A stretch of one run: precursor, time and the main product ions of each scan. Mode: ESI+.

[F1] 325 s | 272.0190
m/z & RA \\
80.9491 & 8 \\
84.9574 & 22 \\
86.1090 & 2 \\
96.0817 & 27 \\
96.1013 & 5 \\
111.9796 & 18 \\
116.0452 & 17 \\
117.0529 & 2 \\
118.0416 & 26 \\
121.1023 & 13 \\
130.0605 & 100 \\
130.1067 & 3 \\
156.8867 & 10 \\
163.0395 & 30 \\
163.0780 & 2 \\
195.0110 & 28 \\
195.0717 & 3 \\
217.1019 & 22 \\

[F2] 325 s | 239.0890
m/z & RA \\
74.9292 & 64 \\
82.0641 & 25 \\
84.9575 & 12 \\
97.0269 & 44 \\
110.0558 & 21 \\
130.0520 & 62 \\
135.8681 & 53 \\
138.0565 & 91 \\
148.0744 & 96 \\
154.0879 & 85 \\
163.0749 & 36 \\
171.8611 & 26 \\
172.8934 & 15 \\
182.8606 & 38 \\
183.0851 & 14 \\
183.1437 & 100 \\
213.1374 & 33 \\
239.0894 & 61 \\

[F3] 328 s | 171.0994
m/z & RA \\
71.9286 & 4 \\
72.9379 & 4 \\
73.9429 & 13 \\
85.9452 & 15 \\
89.9398 & 33 \\
90.9025 & 100 \\
90.9411 & 4 \\
96.9603 & 70 \\
97.9664 & 20 \\
100.9430 & 18 \\
101.9394 & 60 \\
112.9556 & 21 \\
122.9668 & 15 \\
130.9347 & 12 \\
131.9278 & 14 \\
131.9466 & 5 \\
141.9577 & 14 \\
153.0370 & 5 \\

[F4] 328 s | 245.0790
m/z & RA \\
86.0224 & 64 \\
91.9471 & 16 \\
97.0277 & 30 \\
115.0075 & 24 \\
128.8697 & 18 \\
128.9650 & 17 \\
129.8706 & 78 \\
129.9317 & 4 \\
132.0284 & 100 \\
132.0746 & 4 \\
132.1700 & 4 \\
137.0591 & 44 \\
142.0877 & 4 \\
149.0955 & 9 \\
154.1211 & 16 \\
159.9783 & 36 \\
165.9099 & 37 \\
188.9047 & 44 \\

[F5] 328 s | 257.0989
m/z & RA \\
69.0657 & 8 \\
125.0248 & 30 \\
127.8626 & 16 \\
128.0672 & 25 \\
129.8484 & 11 \\
129.8642 & 3 \\
167.0591 & 5 \\
181.0132 & 60 \\
181.0481 & 6 \\
181.0665 & 4 \\
195.0331 & 11 \\
198.9306 & 63 \\
200.1249 & 100 \\
200.1828 & 8 \\
202.7768 & 5 \\

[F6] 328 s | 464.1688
m/z & RA \\
79.0531 & 52 \\
139.0763 & 62 \\
141.0796 & 29 \\
161.9477 & 27 \\
179.0488 & 39 \\
181.0432 & 100 \\
181.1595 & 10 \\
219.0930 & 11 \\
241.9363 & 20 \\
277.8911 & 8 \\
304.1438 & 11 \\
314.7764 & 15 \\
322.9122 & 82 \\
334.7770 & 16 \\
373.7962 & 22 \\
382.7480 & 25 \\
420.8228 & 41 \\
424.1803 & 7 \\

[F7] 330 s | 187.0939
m/z & RA \\
60.9380 & 68 \\
62.9352 & 63 \\
62.9700 & 4 \\
76.9308 & 100 \\
76.9497 & 15 \\
97.0723 & 5 \\
100.9560 & 74 \\
118.9212 & 62 \\

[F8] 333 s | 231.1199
m/z & RA \\
84.9593 & 100 \\
95.0100 & 30 \\
112.0737 & 10 \\
112.9884 & 10 \\
132.9029 & 8 \\
141.0195 & 50 \\
141.0537 & 4 \\
145.0083 & 37 \\
149.0690 & 61 \\
149.1198 & 4 \\
149.9030 & 11 \\
150.9117 & 30 \\
158.0974 & 4 \\
213.8368 & 14 \\
213.9315 & 6 \\
215.0888 & 24 \\
215.1202 & 4 \\
216.0890 & 17 \\

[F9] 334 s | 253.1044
m/z & RA \\
80.9474 & 55 \\
122.0584 & 100 \\
134.0970 & 42 \\
168.0187 & 34 \\
179.0555 & 38 \\
179.9211 & 37 \\
189.0997 & 95 \\
209.1814 & 6 \\
234.9291 & 78 \\
238.0253 & 38 \\

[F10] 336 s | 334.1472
m/z & RA \\
84.0809 & 21 \\
121.9384 & 10 \\
125.8415 & 7 \\
127.9553 & 4 \\
213.0744 & 24 \\
315.7991 & 24 \\
315.8637 & 1 \\
320.1685 & 56 \\
320.2291 & 5 \\
334.1487 & 100 \\

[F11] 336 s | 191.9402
m/z & RA \\
85.0269 & 100 \\
85.0617 & 5 \\
107.9286 & 49 \\
110.0750 & 15 \\
112.8771 & 14 \\
132.9029 & 13 \\
132.9222 & 2 \\
133.1717 & 5 \\
134.0811 & 35 \\
147.9131 & 23 \\
150.9317 & 16 \\
152.9774 & 53 \\
162.8960 & 28 \\
183.0072 & 32 \\

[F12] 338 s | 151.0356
m/z & RA \\
66.0181 & 34 \\
66.0417 & 60 \\
66.0747 & 3 \\
67.0188 & 54 \\
68.9820 & 100 \\
69.0050 & 12 \\
69.0281 & 2 \\
82.0125 & 29 \\
95.0612 & 63 \\
96.9864 & 10 \\

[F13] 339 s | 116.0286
m/z & RA \\
72.9855 & 16 \\
88.0159 & 100 \\
88.0649 & 5 \\
107.4471 & 9 \\

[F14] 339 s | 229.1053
m/z & RA \\
84.0424 & 100 \\
85.8945 & 6 \\
97.0625 & 7 \\
112.8994 & 84 \\
112.9316 & 7 \\
156.8869 & 6 \\
177.9883 & 15 \\
185.0344 & 13 \\
188.8781 & 24 \\
211.1459 & 64 \\

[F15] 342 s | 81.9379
m/z & RA \\
66.9681 & 100 \\
79.9445 & 84 \\

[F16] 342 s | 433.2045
m/z & RA \\
90.9749 & 100 \\
91.0230 & 5 \\
165.0757 & 23 \\
223.7724 & 4 \\
253.0629 & 31 \\
264.8170 & 8 \\
372.1141 & 6 \\
372.7552 & 48 \\
372.8607 & 7 \\
376.7927 & 19 \\
376.8753 & 3 \\
378.0652 & 5 \\
391.2529 & 19 \\
396.8508 & 28 \\
404.1598 & 13 \\
416.2165 & 29 \\

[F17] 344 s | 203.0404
m/z & RA \\
60.0523 & 43 \\
62.9835 & 83 \\
63.0092 & 7 \\
63.0636 & 23 \\
84.9601 & 62 \\
85.0131 & 37 \\
104.0086 & 64 \\
110.9560 & 9 \\
121.8783 & 63 \\
128.9070 & 33 \\
142.9200 & 48 \\
142.9566 & 8 \\
146.0816 & 23 \\
147.9749 & 14 \\
147.9876 & 7 \\
161.1083 & 100 \\
175.7975 & 21 \\
187.9039 & 19 \\

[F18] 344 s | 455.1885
m/z & RA \\
114.9947 & 27 \\
217.0185 & 76 \\
219.0079 & 76 \\
254.8983 & 5 \\
256.9581 & 87 \\
342.9286 & 57 \\
389.7694 & 42 \\
420.3767 & 15 \\
439.4640 & 10 \\
455.1868 & 100 \\

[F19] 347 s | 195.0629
m/z & RA \\
67.0209 & 84 \\
67.0429 & 6 \\
72.9379 & 4 \\
89.0588 & 100 \\
89.0756 & 20 \\
89.0990 & 5 \\
89.1107 & 4 \\
92.9657 & 49 \\
92.9952 & 7 \\
110.0700 & 34 \\
112.0718 & 13 \\
112.9206 & 15 \\
129.0091 & 23 \\
149.9045 & 35 \\
151.8650 & 31 \\
152.1147 & 47 \\
152.9014 & 44 \\
179.8842 & 12 \\

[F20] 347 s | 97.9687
m/z & RA \\
64.9771 & 99 \\
72.9367 & 100 \\
72.9617 & 8 \\
80.9734 & 99 \\

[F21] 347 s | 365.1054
m/z & RA \\
76.0577 & 8 \\
77.9266 & 8 \\
186.1720 & 7 \\
203.0537 & 71 \\
203.1174 & 4 \\
223.7681 & 10 \\
224.9783 & 61 \\
249.1250 & 100 \\
249.1863 & 4 \\
305.7743 & 18 \\
312.8359 & 52 \\
312.8849 & 6 \\
312.9212 & 2 \\

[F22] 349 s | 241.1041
m/z & RA \\
68.0556 & 96 \\
68.0700 & 19 \\
68.0991 & 4 \\
84.9580 & 100 \\
84.9988 & 5 \\
86.0167 & 48 \\
97.9803 & 62 \\
98.0166 & 4 \\
134.8694 & 10 \\
141.0125 & 60 \\
144.9729 & 10 \\
155.0564 & 31 \\
155.1100 & 6 \\
169.0151 & 79 \\
169.0691 & 5 \\
200.8553 & 25 \\
225.8700 & 10 \\
241.1048 & 11 \\

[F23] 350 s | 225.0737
m/z & RA \\
66.0407 & 44 \\
66.0632 & 6 \\
70.9587 & 78 \\
70.9813 & 8 \\
84.9576 & 60 \\
97.0107 & 27 \\
97.9690 & 34 \\
110.0556 & 34 \\
120.9521 & 28 \\
124.0764 & 24 \\
137.9616 & 55 \\
138.9851 & 70 \\
140.9982 & 100 \\
141.0297 & 10 \\
155.9746 & 43 \\
162.0200 & 53 \\
164.0678 & 50 \\
181.0018 & 68 \\

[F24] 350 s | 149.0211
m/z & RA \\
64.9363 & 13 \\
66.0204 & 27 \\
66.9334 & 7 \\
67.9339 & 9 \\
68.9813 & 100 \\
72.9431 & 6 \\
74.9361 & 28 \\
74.9618 & 2 \\
75.0628 & 6 \\
91.0537 & 53 \\
103.9532 & 14 \\
147.0553 & 26 \\

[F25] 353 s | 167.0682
m/z & RA \\
60.0024 & 9 \\
69.9334 & 9 \\
84.9591 & 100 \\
84.9988 & 3 \\
85.0818 & 3 \\
86.9634 & 28 \\
87.0029 & 2 \\
92.0573 & 25 \\
96.9934 & 14 \\
97.0126 & 4 \\
126.9433 & 3 \\

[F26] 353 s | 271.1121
m/z & RA \\
68.0489 & 100 \\
96.9934 & 60 \\
97.0168 & 11 \\
123.0564 & 16 \\
141.9684 & 14 \\
147.9249 & 80 \\
147.9665 & 5 \\
157.0409 & 65 \\
157.9754 & 79 \\
184.9853 & 77 \\
185.9015 & 20 \\
196.8919 & 91 \\
206.9505 & 70 \\
224.9106 & 39 \\

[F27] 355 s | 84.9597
m/z & RA \\
69.5991 & 100 \\
82.3235 & 91 \\

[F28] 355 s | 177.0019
m/z & RA \\
108.0730 & 48 \\
110.9135 & 20 \\
114.9294 & 59 \\
114.9675 & 6 \\
115.0694 & 6 \\
118.9228 & 20 \\
119.8749 & 4 \\
120.9515 & 17 \\
130.8971 & 54 \\
130.9375 & 3 \\
132.0779 & 9 \\
134.1532 & 12 \\
136.0882 & 25 \\
136.9295 & 39 \\
138.9635 & 45 \\
138.9953 & 9 \\
149.0241 & 100 \\
149.0702 & 3 \\

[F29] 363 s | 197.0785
m/z & RA \\
60.9857 & 81 \\
78.9671 & 48 \\
111.0375 & 100 \\
118.9743 & 50 \\
118.9976 & 7 \\
120.9539 & 36 \\
122.0605 & 47 \\
122.0867 & 9 \\
124.9571 & 36 \\
124.9843 & 16 \\
134.9198 & 44 \\
136.9454 & 86 \\
136.9805 & 9 \\
137.0131 & 5 \\
140.9404 & 62 \\
141.0083 & 3 \\
144.0785 & 26 \\

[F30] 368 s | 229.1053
m/z & RA \\
70.0650 & 20 \\
91.9723 & 10 \\
93.9733 & 24 \\
113.9945 & 2 \\
114.9526 & 35 \\
116.9653 & 9 \\
152.9465 & 12 \\
154.0063 & 11 \\
171.0625 & 100 \\
188.8558 & 9 \\
192.9322 & 12 \\
196.1103 & 9 \\
229.1031 & 20 \\

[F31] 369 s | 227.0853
m/z & RA \\
70.0636 & 4 \\
102.0304 & 9 \\
115.0882 & 9 \\
116.9679 & 29 \\
130.9999 & 8 \\
149.0572 & 2 \\
152.9076 & 12 \\
153.9117 & 7 \\
165.1024 & 4 \\
171.0622 & 100 \\

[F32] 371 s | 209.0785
m/z & RA \\
72.9359 & 20 \\
88.9738 & 31 \\
97.9897 & 16 \\
103.9211 & 30 \\
114.9295 & 32 \\
115.9268 & 28 \\
118.9715 & 14 \\
130.9216 & 15 \\
132.8860 & 100 \\
132.9396 & 44 \\
134.8779 & 38 \\
134.9274 & 2 \\
136.9310 & 24 \\
140.8771 & 13 \\
149.9064 & 38 \\
156.0354 & 11 \\
205.0981 & 17 \\
209.0783 & 10 \\

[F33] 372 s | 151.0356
m/z & RA \\
66.0185 & 24 \\
66.9319 & 13 \\
68.9826 & 100 \\
69.9804 & 23 \\
70.9424 & 17 \\
70.9785 & 37 \\
71.0018 & 7 \\
78.9492 & 52 \\
78.9712 & 6 \\
78.9831 & 4 \\
84.0654 & 6 \\
88.9603 & 3 \\
93.0707 & 61 \\
93.0994 & 5 \\
93.1127 & 4 \\

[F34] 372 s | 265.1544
m/z & RA \\
96.0460 & 13 \\
97.9681 & 52 \\
125.1354 & 20 \\
133.9232 & 24 \\
148.0732 & 18 \\
161.0505 & 8 \\
162.0524 & 46 \\
164.1055 & 40 \\
174.8784 & 41 \\
184.8837 & 68 \\
202.1285 & 81 \\
202.1665 & 7 \\
203.1223 & 67 \\
203.1867 & 5 \\
205.0780 & 100 \\
229.1455 & 16 \\
248.1277 & 77 \\
248.7811 & 17 \\

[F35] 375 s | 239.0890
m/z & RA \\
72.9397 & 25 \\
82.9436 & 45 \\
104.9127 & 30 \\
113.0612 & 20 \\
113.0978 & 2 \\
114.9497 & 26 \\
116.9670 & 100 \\
128.0593 & 22 \\
140.9400 & 3 \\
172.8629 & 53 \\
172.9071 & 3 \\
172.9346 & 2 \\
199.0425 & 4 \\
213.8870 & 11 \\

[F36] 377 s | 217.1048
m/z & RA \\
70.9805 & 100 \\
71.0081 & 7 \\
84.9584 & 31 \\
94.0647 & 25 \\
96.9604 & 73 \\
96.9923 & 8 \\
97.0031 & 4 \\
100.0151 & 32 \\
109.0201 & 38 \\
115.0058 & 50 \\
129.1517 & 5 \\
132.9236 & 31 \\
135.9264 & 5 \\
136.9334 & 26 \\
140.9312 & 11 \\
175.8808 & 13 \\
191.9096 & 5 \\
217.1043 & 28 \\

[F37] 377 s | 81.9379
m/z & RA \\
72.9336 & 100 \\
72.9616 & 11 \\
73.2264 & 19 \\
81.9383 & 91 \\

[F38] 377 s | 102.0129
m/z & RA \\
60.9858 & 100 \\
61.0251 & 4 \\
61.1448 & 5 \\
61.4041 & 6 \\
61.4144 & 6 \\
62.4393 & 6 \\
63.0556 & 12 \\
78.8554 & 18 \\
93.8427 & 8 \\

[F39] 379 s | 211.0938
m/z & RA \\
70.0647 & 100 \\
70.0891 & 10 \\
70.9580 & 28 \\
80.0505 & 54 \\
95.0104 & 94 \\
96.9604 & 45 \\
99.1218 & 11 \\
99.9445 & 26 \\
100.9889 & 38 \\
129.1314 & 7 \\
138.9623 & 16 \\
151.8947 & 31 \\
151.9184 & 6 \\
152.9773 & 33 \\
153.0490 & 43 \\
162.8089 & 7 \\
172.9841 & 47 \\
176.8721 & 43 \\

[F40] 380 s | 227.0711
m/z & RA \\
67.8995 & 10 \\
73.9371 & 39 \\
82.0647 & 26 \\
84.9573 & 3 \\
97.9500 & 9 \\
97.9645 & 13 \\
116.9699 & 16 \\
122.9873 & 11 \\
123.0792 & 31 \\
123.1109 & 4 \\
170.8611 & 24 \\
171.0048 & 4 \\
171.0618 & 100 \\
171.1134 & 5 \\
174.1537 & 4 \\
178.0973 & 17 \\
184.1094 & 20 \\
186.0124 & 9 \\

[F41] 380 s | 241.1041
m/z & RA \\
82.0623 & 38 \\
84.0421 & 97 \\
99.0436 & 18 \\
112.0835 & 5 \\
112.1424 & 4 \\
114.9648 & 17 \\
128.0115 & 23 \\
136.0612 & 32 \\
138.9871 & 28 \\
185.0806 & 100 \\
185.1385 & 8 \\
188.1533 & 7 \\
188.1710 & 5 \\
223.1749 & 9 \\

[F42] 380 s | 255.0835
m/z & RA \\
71.0847 & 89 \\
84.9589 & 100 \\
96.9209 & 25 \\
116.9968 & 96 \\
123.1153 & 35 \\
123.1301 & 18 \\
123.1461 & 5 \\
132.9435 & 84 \\
134.9391 & 90 \\
141.9103 & 15 \\
167.1169 & 100 \\
170.0100 & 37 \\
171.1961 & 39 \\
221.9811 & 20 \\
249.1928 & 6 \\
255.0813 & 57 \\

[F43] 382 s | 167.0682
m/z & RA \\
69.0683 & 10 \\
77.0395 & 17 \\
84.0796 & 20 \\
84.9590 & 100 \\
84.9829 & 7 \\
85.0052 & 3 \\
93.0670 & 11 \\
97.0201 & 3 \\
151.0115 & 2 \\

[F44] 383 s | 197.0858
m/z & RA \\
94.9072 & 3 \\
95.0227 & 4 \\
95.0476 & 64 \\
95.0768 & 5 \\
96.9613 & 100 \\
96.9922 & 4 \\
97.0109 & 3 \\
104.9578 & 18 \\
125.9980 & 99 \\
126.0457 & 5 \\
128.0912 & 9 \\
138.0456 & 17 \\
138.9645 & 76 \\
155.0503 & 79 \\
155.0988 & 3 \\
155.1226 & 3 \\
156.0600 & 4 \\
173.1091 & 12 \\

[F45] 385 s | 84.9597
m/z & RA \\
84.9583 & 100 \\

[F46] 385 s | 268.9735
m/z & RA \\
85.9107 & 30 \\
116.9304 & 51 \\
125.0217 & 39 \\
129.0629 & 53 \\
129.0904 & 10 \\
155.8906 & 6 \\
156.1352 & 100 \\
156.1725 & 8 \\
156.8657 & 39 \\
158.0905 & 62 \\
158.1210 & 10 \\
158.1411 & 5 \\
165.2088 & 9 \\
197.0794 & 59 \\
197.1232 & 6 \\
242.2267 & 29 \\
252.0844 & 69 \\
252.1506 & 7 \\

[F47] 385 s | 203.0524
m/z & RA \\
70.0349 & 53 \\
70.0566 & 4 \\
75.0435 & 53 \\
84.9595 & 100 \\
84.9773 & 24 \\
85.0117 & 4 \\
99.0533 & 53 \\
99.0731 & 23 \\
99.0846 & 7 \\
121.8773 & 45 \\
121.9912 & 11 \\
132.9875 & 18 \\
156.1904 & 23 \\
156.9043 & 14 \\
164.9863 & 56 \\
192.8319 & 16 \\

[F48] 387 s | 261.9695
m/z & RA \\
74.0252 & 63 \\
81.0434 & 85 \\
84.9603 & 47 \\
84.9765 & 10 \\
88.0394 & 100 \\
89.0465 & 24 \\
90.9649 & 36 \\
111.8676 & 52 \\
112.0742 & 60 \\
138.9315 & 49 \\
138.9625 & 12 \\
139.1109 & 18 \\
152.9905 & 52 \\
175.8767 & 41 \\
203.0976 & 17 \\
216.1438 & 49 \\
225.2697 & 9 \\
238.2499 & 22 \\

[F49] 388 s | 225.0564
m/z & RA \\
88.9514 & 16 \\
98.9758 & 14 \\
103.8779 & 7 \\
107.0832 & 15 \\
111.0539 & 35 \\
113.9646 & 20 \\
114.0930 & 74 \\
114.1298 & 6 \\
123.0105 & 27 \\
138.9645 & 74 \\
139.0354 & 31 \\
139.9869 & 23 \\
141.0365 & 36 \\
167.0007 & 100 \\
168.0016 & 41 \\
168.0272 & 9 \\
168.1234 & 11 \\
207.0634 & 10 \\

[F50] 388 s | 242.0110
m/z & RA \\
72.9352 & 4 \\
82.9561 & 9 \\
83.0492 & 8 \\
84.0793 & 19 \\
97.9673 & 9 \\
100.9666 & 13 \\
124.0752 & 17 \\
128.9979 & 9 \\
132.9751 & 5 \\
136.0586 & 13 \\
138.9836 & 100 \\
139.9864 & 19 \\
153.9109 & 14 \\
172.9881 & 16 \\
186.1111 & 18 \\
187.0509 & 14 \\
225.0095 & 15 \\
225.0331 & 22 \\

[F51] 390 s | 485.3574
m/z & RA \\
129.1086 & 18 \\
133.9271 & 39 \\
184.1695 & 100 \\
271.9922 & 34 \\
274.9794 & 5 \\
287.6895 & 8 \\
291.2538 & 5 \\
335.3997 & 11 \\
340.9318 & 21 \\
340.9649 & 6 \\
345.4126 & 7 \\
345.7407 & 3 \\
367.8876 & 28 \\
385.2718 & 45 \\
387.9005 & 25 \\
391.8410 & 14 \\
465.0157 & 16 \\
485.3593 & 92 \\

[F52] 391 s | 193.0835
m/z & RA \\
72.9366 & 15 \\
92.9650 & 4 \\
101.9347 & 43 \\
104.9566 & 84 \\
113.9618 & 16 \\
134.0769 & 46 \\
136.8935 & 100 \\
136.9386 & 6 \\
152.9039 & 13 \\
153.9085 & 21 \\
161.9358 & 57 \\
161.9607 & 8 \\
180.9094 & 68 \\
181.0169 & 22 \\

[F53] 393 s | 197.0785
m/z & RA \\
72.9351 & 32 \\
72.9858 & 58 \\
73.0154 & 5 \\
73.0270 & 4 \\
81.9495 & 33 \\
111.0108 & 51 \\
111.0283 & 10 \\
114.9834 & 41 \\
116.9250 & 41 \\
133.0660 & 100 \\
150.9068 & 12 \\
150.9250 & 54 \\
179.9137 & 26 \\

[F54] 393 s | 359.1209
m/z & RA \\
80.0479 & 70 \\
117.9024 & 18 \\
134.9781 & 63 \\
141.9844 & 34 \\
194.0810 & 30 \\
194.8758 & 71 \\
199.9426 & 9 \\
250.1058 & 19 \\
253.1118 & 72 \\
255.1168 & 100 \\
259.0547 & 19 \\
279.2142 & 26 \\
281.1044 & 50 \\
286.8664 & 44 \\
305.8598 & 15 \\
307.8849 & 76 \\
307.9866 & 4 \\
339.2646 & 10 \\

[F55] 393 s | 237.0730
m/z & RA \\
68.0828 & 8 \\
70.8905 & 19 \\
71.0844 & 69 \\
84.9577 & 100 \\
111.0442 & 68 \\
113.9095 & 81 \\
134.9736 & 44 \\
155.0008 & 100 \\
155.0316 & 19 \\
165.9083 & 60 \\
178.7842 & 6 \\
188.1953 & 28 \\
190.9563 & 95 \\
191.0165 & 8 \\
192.8521 & 76 \\
195.9147 & 25 \\
197.0719 & 42 \\
200.9384 & 59 \\

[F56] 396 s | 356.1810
m/z & RA \\
110.0703 & 53 \\
115.0219 & 17 \\
123.0791 & 50 \\
137.0849 & 36 \\
164.1101 & 23 \\
182.0796 & 36 \\
194.0755 & 57 \\
214.9016 & 60 \\
226.9248 & 25 \\
247.9725 & 69 \\
250.1046 & 28 \\
256.0494 & 14 \\
272.8373 & 100 \\
272.9308 & 6 \\
277.0930 & 35 \\
313.8011 & 29 \\
321.1266 & 17 \\
327.7498 & 22 \\

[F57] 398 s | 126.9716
m/z & RA \\
84.0518 & 21 \\
85.9642 & 54 \\
86.0251 & 4 \\
86.0621 & 22 \\
88.9554 & 94 \\
89.0030 & 6 \\
96.9353 & 74 \\
96.9561 & 9 \\
96.9791 & 4 \\
98.9602 & 76 \\
110.0604 & 100 \\
110.0889 & 7 \\
110.1160 & 3 \\

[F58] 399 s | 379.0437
m/z & RA \\
109.0357 & 9 \\
109.1302 & 8 \\
125.0413 & 4 \\
142.9458 & 79 \\
166.0500 & 100 \\
166.1041 & 7 \\
222.8368 & 2 \\
246.2526 & 7 \\
281.7507 & 62 \\
281.7971 & 6 \\
300.7444 & 31 \\
300.7820 & 5 \\
302.0645 & 34 \\
303.7287 & 15 \\
338.9090 & 24 \\
379.0451 & 26 \\

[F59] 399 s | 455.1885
m/z & RA \\
269.8788 & 31 \\
270.8427 & 37 \\
352.8709 & 80 \\
353.0373 & 39 \\
353.2147 & 33 \\
353.3770 & 15 \\
365.8008 & 65 \\
365.8257 & 22 \\
378.7646 & 67 \\
422.0691 & 31 \\
432.0035 & 43 \\
455.1819 & 100 \\

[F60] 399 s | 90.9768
m/z & RA \\
61.0253 & 16 \\
73.0839 & 74 \\
88.9910 & 100 \\
89.0302 & 6 \\

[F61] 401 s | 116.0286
m/z & RA \\
60.9876 & 76 \\
61.0213 & 5 \\
69.0399 & 14 \\
70.0666 & 38 \\
72.9349 & 2 \\
74.9344 & 16 \\
75.0018 & 100 \\
75.0487 & 2 \\
88.9803 & 23 \\
90.9009 & 67 \\
90.9544 & 2 \\
98.9754 & 23 \\

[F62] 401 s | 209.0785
m/z & RA \\
87.0435 & 57 \\
96.9954 & 100 \\
97.0237 & 8 \\
106.0639 & 23 \\
109.0632 & 38 \\
110.9884 & 55 \\
132.9043 & 42 \\
132.9365 & 23 \\
134.9037 & 57 \\
140.9328 & 18 \\
145.9669 & 39 \\
149.9058 & 87 \\
151.8928 & 83 \\
155.0834 & 68 \\
169.9080 & 45 \\
174.9606 & 49 \\
177.9111 & 35 \\
192.1190 & 32 \\

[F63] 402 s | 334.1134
m/z & RA \\
78.9095 & 4 \\
170.1595 & 7 \\
185.0175 & 100 \\
191.0360 & 24 \\
204.2197 & 8 \\
215.8340 & 28 \\
226.2728 & 13 \\
236.8459 & 79 \\
236.9086 & 6 \\
256.8720 & 32 \\
256.9130 & 5 \\
304.3595 & 16 \\
326.6775 & 17 \\

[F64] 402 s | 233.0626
m/z & RA \\
80.9472 & 100 \\
84.0806 & 42 \\
84.9579 & 67 \\
84.9828 & 7 \\
87.0265 & 37 \\
100.9945 & 50 \\
110.0072 & 54 \\
132.9158 & 49 \\
132.9590 & 4 \\
136.0728 & 31 \\
136.0944 & 7 \\
150.0728 & 7 \\
177.0721 & 13 \\
177.1079 & 25 \\
198.9310 & 4 \\
199.0695 & 6 \\
199.0852 & 4 \\
219.1417 & 15 \\

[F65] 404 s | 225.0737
m/z & RA \\
83.0491 & 54 \\
132.9589 & 8 \\
149.0186 & 70 \\
149.0687 & 5 \\
149.1488 & 9 \\
153.9076 & 29 \\
153.9333 & 3 \\
158.8931 & 19 \\
164.8943 & 55 \\
166.9989 & 62 \\
168.1359 & 54 \\
168.1742 & 5 \\
184.8616 & 32 \\
184.8828 & 100 \\
184.9456 & 7 \\
207.1516 & 41 \\
207.9757 & 5 \\
225.0741 & 82 \\

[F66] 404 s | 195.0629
m/z & RA \\
70.9591 & 34 \\
81.0563 & 100 \\
81.0836 & 11 \\
81.0992 & 3 \\
85.9440 & 31 \\
108.9601 & 39 \\
110.0603 & 23 \\
116.1528 & 6 \\
138.9638 & 42 \\
151.9038 & 44 \\
156.8587 & 33 \\
156.8858 & 3 \\
167.0959 & 42 \\

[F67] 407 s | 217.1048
m/z & RA \\
82.0651 & 57 \\
82.1176 & 2 \\
85.0341 & 12 \\
86.0782 & 28 \\
86.0993 & 5 \\
111.0437 & 37 \\
112.9248 & 7 \\
136.9216 & 37 \\
136.9455 & 6 \\
137.0597 & 13 \\
173.0832 & 100 \\
173.1359 & 7 \\
198.9344 & 8 \\
217.1053 & 52 \\

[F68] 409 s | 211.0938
m/z & RA \\
84.9588 & 100 \\
96.9352 & 36 \\
96.9595 & 58 \\
96.9859 & 7 \\
97.0099 & 2 \\
123.1149 & 37 \\
124.9642 & 46 \\
172.8590 & 62 \\
172.9025 & 5 \\
198.2111 & 7 \\

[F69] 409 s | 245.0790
m/z & RA \\
88.0374 & 9 \\
104.9926 & 61 \\
146.1163 & 100 \\
146.1692 & 4 \\
152.9022 & 7 \\
164.1070 & 25 \\
169.8284 & 8 \\
181.0423 & 26 \\
181.1000 & 2 \\
185.8493 & 43 \\
205.9885 & 26 \\
206.9232 & 17 \\
208.0360 & 11 \\
237.2515 & 15 \\

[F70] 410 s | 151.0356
m/z & RA \\
60.0435 & 41 \\
60.0669 & 3 \\
66.0197 & 13 \\
66.0833 & 3 \\
68.9816 & 100 \\
69.0166 & 4 \\
69.9822 & 10 \\
74.9981 & 17 \\
75.0688 & 10 \\
84.9569 & 3 \\
96.9357 & 16 \\
107.9572 & 13 \\
108.1005 & 11 \\
110.0088 & 56 \\

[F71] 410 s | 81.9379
m/z & RA \\
81.9367 & 100 \\

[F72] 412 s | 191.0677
m/z & RA \\
69.0316 & 24 \\
128.0939 & 33 \\
132.9029 & 100 \\
132.9410 & 5 \\
132.9791 & 2 \\
133.1000 & 15 \\
133.1203 & 2 \\
134.8920 & 28 \\
135.0465 & 29 \\
135.1029 & 4 \\
149.9063 & 55 \\
149.9409 & 4 \\
150.9135 & 37 \\
150.9480 & 4 \\
151.1541 & 9 \\
172.9346 & 7 \\

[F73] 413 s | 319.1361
m/z & RA \\
99.9660 & 10 \\
110.0669 & 56 \\
121.9259 & 6 \\
127.8461 & 21 \\
181.8294 & 100 \\
191.9276 & 55 \\
232.8770 & 8 \\
233.2070 & 18 \\
236.8360 & 41 \\
236.8819 & 5 \\
238.8935 & 23 \\
238.9479 & 3 \\
304.0621 & 27 \\
319.1377 & 37 \\

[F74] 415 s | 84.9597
m/z & RA \\
79.9409 & 100 \\
79.9847 & 7 \\

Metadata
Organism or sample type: Homo sapiens
Mass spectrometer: 6540 Q-TOF LC/MS
Preparation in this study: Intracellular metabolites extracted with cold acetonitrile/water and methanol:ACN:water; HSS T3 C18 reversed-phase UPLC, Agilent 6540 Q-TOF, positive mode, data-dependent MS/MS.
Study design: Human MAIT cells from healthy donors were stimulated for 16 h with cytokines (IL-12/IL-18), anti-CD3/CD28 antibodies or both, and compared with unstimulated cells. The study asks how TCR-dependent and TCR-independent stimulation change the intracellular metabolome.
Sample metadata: time: 16 h; treatment: IL-12/IL-18 plus anti-CD3/CD28; material: MAIT cells (CD161+ TCR Va7.2+), intracellular extract
Project: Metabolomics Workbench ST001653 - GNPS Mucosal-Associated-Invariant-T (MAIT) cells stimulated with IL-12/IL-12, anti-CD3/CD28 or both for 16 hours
